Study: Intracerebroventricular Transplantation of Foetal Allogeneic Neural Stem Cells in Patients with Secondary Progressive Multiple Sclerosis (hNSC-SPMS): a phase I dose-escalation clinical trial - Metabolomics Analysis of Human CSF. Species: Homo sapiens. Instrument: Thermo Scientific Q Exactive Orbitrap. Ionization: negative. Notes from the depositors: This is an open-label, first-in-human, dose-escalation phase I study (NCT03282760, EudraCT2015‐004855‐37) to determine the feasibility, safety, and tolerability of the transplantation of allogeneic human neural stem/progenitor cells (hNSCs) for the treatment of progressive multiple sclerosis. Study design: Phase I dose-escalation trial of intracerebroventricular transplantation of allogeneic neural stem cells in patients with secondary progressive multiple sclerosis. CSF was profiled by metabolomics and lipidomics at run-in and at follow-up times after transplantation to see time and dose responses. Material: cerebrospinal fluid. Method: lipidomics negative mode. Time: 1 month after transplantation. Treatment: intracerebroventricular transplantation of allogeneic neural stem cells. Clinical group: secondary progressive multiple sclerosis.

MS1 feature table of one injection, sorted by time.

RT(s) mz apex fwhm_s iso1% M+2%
283 254.9978 2.4e4 3 - -
283 284.9910 2.4e4 3 - -
283 303.0228 2.2e4 3 - -
283 289.0069 2.2e4 2 - -
283 243.9532 2.0e4 6 - -
283 341.1095 1.4e4 4 - -
283 381.0105 1.2e4 3 - -
283 274.9917 1.1e4 2 - -
283 258.9845 1.1e4 2 - -
283 174.9541 1.0e4 7 - -
283 244.9688 1.0e4 2 - -
283 286.0017 9.3e3 9 - -
284 234.9759 1.1e5 4 - -
284 236.9713 4.3e4 11 - -
284 299.0066 4.2e4 3 - -
284 365.0324 3.2e4 3 - -
284 351.0167 2.6e4 2 - -
284 400.9989 2.6e4 2 - -
284 318.9944 2.4e4 3 - -
284 386.9835 2.4e4 3 - -
284 260.9540 2.4e4 2 - -
284 260.8740 2.3e4 2 - -
284 433.0196 2.1e4 2 - -
284 172.9573 2.1e4 3 - -
284 311.0019 1.8e4 2 - -
284 161.0096 1.6e4 3 - -
284 393.0049 1.6e4 3 - -
284 215.0047 1.6e4 3 - -
284 174.0012 1.5e4 8 - -
284 243.0139 1.5e4 2 - -
284 447.0355 1.4e4 3 - -
284 209.0042 1.3e4 3 - -
284 196.9940 1.3e4 3 - -
284 272.1509 1.1e4 11 - -
284 257.0521 1.1e4 3 - -
284 510.1199 6.6e3 2 - -
284 191.1072 5.8e3 6 - -
284 238.8919 3.9e4 3 - -
284 141.0523 3.3e4 12 - -
284 200.9448 3.0e4 3 - -
